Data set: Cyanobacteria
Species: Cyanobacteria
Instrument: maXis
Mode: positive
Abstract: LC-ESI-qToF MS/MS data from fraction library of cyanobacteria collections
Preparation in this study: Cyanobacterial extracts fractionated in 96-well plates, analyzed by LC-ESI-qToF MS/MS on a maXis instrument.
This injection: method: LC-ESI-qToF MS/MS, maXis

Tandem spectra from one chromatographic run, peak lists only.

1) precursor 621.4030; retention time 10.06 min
<peaks>
> 619.1039 16
> 618.4275 15
> 562.2859 32
> 561.3409 15
> 561.2841 100
> 548.2854 15
> 535.2729 17
> 533.2439 27
> 492.2507 21
> 489.3451 17
> 474.2479 19
> 473.2401 14
> 462.2336 26
> 461.2272 24
> 439.2108 15
> 434.9542 15
> 431.3257 14
> 352.8843 15
> 268.1908 14
> 263.1400 17
> 261.1133 16
> 235.1421 15
> 233.1444 16
> 232.9378 15
> 226.9533 24
> 221.9352 14
> 173.0759 16
> 146.1147 54
</peaks>

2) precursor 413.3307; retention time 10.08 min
<peaks>
> 411.4741 56
> 411.3373 22
> 411.3025 22
> 410.4684 100
> 410.2528 18
> 382.3331 14
> 371.3686 14
> 371.1568 34
> 371.1002 21
> 369.3731 14
> 363.3656 18
> 361.3615 17
> 348.9806 15
> 344.2695 18
> 333.1873 18
> 327.4037 16
> 311.0829 14
> 302.1430 15
> 301.1386 56
> 296.1272 21
> 292.0691 15
> 260.1075 14
> 253.7243 15
> 220.2719 20
> 201.0895 16
> 159.1152 14
> 135.1184 18
> 109.1017 18
</peaks>

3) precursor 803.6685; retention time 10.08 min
<peaks>
> 802.0857 6
> 721.4696 6
> 669.1902 7
> 612.7419 6
> 518.7837 6
> 517.2979 5
> 498.8876 5
> 495.2843 6
> 433.2829 6
> 430.9105 8
> 428.2476 6
> 415.2713 20
> 414.2647 43
> 413.2651 100
> 413.1442 5
> 412.9986 5
> 410.4682 8
> 408.8230 6
> 389.3269 6
> 385.8983 6
> 362.9318 6
> 341.1981 13
> 331.1017 6
> 322.6710 6
> 302.1473 6
> 301.1404 17
> 252.8786 7
> 226.9518 22
</peaks>

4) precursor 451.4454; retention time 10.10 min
<peaks>
> 449.3251 26
> 449.2126 19
> 448.4101 16
> 419.7569 19
> 414.2671 27
> 413.3438 19
> 413.2664 100
> 408.3329 16
> 405.1939 17
> 402.7938 23
> 391.3919 23
> 385.1721 17
> 382.2948 20
> 372.2344 18
> 366.9068 18
> 335.9545 23
> 327.1090 19
> 320.1488 18
> 313.1684 17
> 301.1456 21
> 279.2276 18
> 244.9663 23
> 242.8371 20
> 203.0220 25
> 200.9628 18
> 190.9012 21
> 190.0058 16
> 177.0947 18
</peaks>

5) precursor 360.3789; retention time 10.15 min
<peaks>
> 358.3738 20
> 358.2723 28
> 358.2147 26
> 358.1536 34
> 340.3539 25
> 338.7109 26
> 292.9207 25
> 291.1589 35
> 280.8731 25
> 251.7537 25
> 226.9503 100
> 180.1672 29
> 178.0523 33
> 169.0856 29
> 163.1857 27
> 158.9652 95
> 144.0815 24
> 125.1378 38
> 114.0345 25
> 106.0008 25
> 91.0624 26
> 89.0942 37
</peaks>

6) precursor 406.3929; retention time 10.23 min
<peaks>
> 404.2455 72
> 388.1859 84
> 364.9845 63
> 362.8811 61
> 343.1133 79
> 341.0299 61
> 310.3042 58
> 294.2883 61
> 293.2869 63
> 292.2909 77
> 278.1879 63
> 275.2734 81
> 253.8613 79
> 227.1427 72
> 200.9489 81
> 150.0506 100
</peaks>

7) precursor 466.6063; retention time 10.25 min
<peaks>
> 464.9369 79
> 464.2848 78
> 464.2505 63
> 461.0826 70
> 458.4624 60
> 456.8998 86
> 449.0887 67
> 440.9981 67
> 429.3115 89
> 428.1286 59
> 412.3239 67
> 410.2130 75
> 407.3159 59
> 398.1537 60
> 396.1705 67
> 375.1025 59
> 371.1543 68
> 334.2967 83
> 269.1109 59
> 226.9519 100
> 208.2188 86
> 186.0269 67
> 184.8804 68
> 170.9982 70
> 158.9634 60
> 141.1745 89
> 129.9838 79
</peaks>

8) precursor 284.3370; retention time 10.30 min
<peaks>
> 282.3003 54
> 282.2735 37
> 266.2825 100
> 261.8968 40
> 242.0264 55
> 240.8111 58
> 238.9892 46
> 235.8857 38
> 228.0743 42
> 222.0313 67
> 219.1758 41
> 218.9931 45
> 216.9217 38
> 215.0847 40
> 211.1045 39
> 207.1299 49
> 203.0570 47
> 175.1489 55
> 127.1523 54
> 124.0941 42
> 121.0972 46
> 102.0974 37
> 98.0894 41
> 89.0609 46
</peaks>

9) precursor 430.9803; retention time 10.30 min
<peaks>
> 429.3107 30
> 428.3108 9
> 395.0838 8
> 383.2155 9
> 362.9251 14
> 334.3019 11
> 320.8681 6
> 318.0066 12
> 312.2900 9
> 311.2914 7
> 303.2610 8
> 294.9337 7
> 267.2708 8
> 260.0866 9
> 252.8784 12
> 233.1579 8
> 227.9472 9
> 226.9511 100
> 184.8890 7
> 182.0373 8
> 158.9654 17
> 111.8395 8
> 90.9792 14
</peaks>

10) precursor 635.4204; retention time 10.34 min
<peaks>
> 633.4322 28
> 632.4590 20
> 564.3047 12
> 563.2983 24
> 562.2926 40
> 561.2838 61
> 534.2476 11
> 533.2578 22
> 498.9000 19
> 497.8798 10
> 461.2266 26
> 460.2179 23
> 459.2128 15
> 432.9193 10
> 430.9136 58
> 403.3773 11
> 378.8860 11
> 362.9249 50
> 335.2219 17
> 320.2229 12
> 294.9393 20
> 292.0662 11
> 271.2965 12
> 226.9496 100
> 177.8080 11
> 158.9606 25
> 90.9769 10
> 62.9506 15
</peaks>

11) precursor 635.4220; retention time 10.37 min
<peaks>
> 633.4688 52
> 633.4130 21
> 632.4903 20
> 624.4102 18
> 607.2932 46
> 563.2982 44
> 562.2878 64
> 561.2818 89
> 546.2750 21
> 535.3091 25
> 533.2465 23
> 524.8452 18
> 520.5861 18
> 520.1956 19
> 507.1239 18
> 499.8270 18
> 488.2540 34
> 461.2269 35
> 460.2358 19
> 459.2063 25
> 430.9114 72
> 364.9312 21
> 362.9208 86
> 294.9486 19
> 264.1585 19
> 235.1304 30
> 226.9489 100
> 158.9596 25
</peaks>

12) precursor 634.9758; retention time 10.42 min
<peaks>
> 633.4651 24
> 633.4119 16
> 615.0792 9
> 593.2230 9
> 570.9583 9
> 565.4314 8
> 561.2839 32
> 521.3159 12
> 498.9015 19
> 463.7821 9
> 460.2299 9
> 430.9105 57
> 429.3266 9
> 365.2717 9
> 362.9265 100
> 335.2182 11
> 321.2772 8
> 294.9355 12
> 288.9195 10
> 279.6885 9
> 275.1273 9
> 265.1341 10
> 237.1457 9
> 227.9495 9
> 226.9510 66
> 158.9607 14
> 135.0593 9
> 111.0434 12
</peaks>
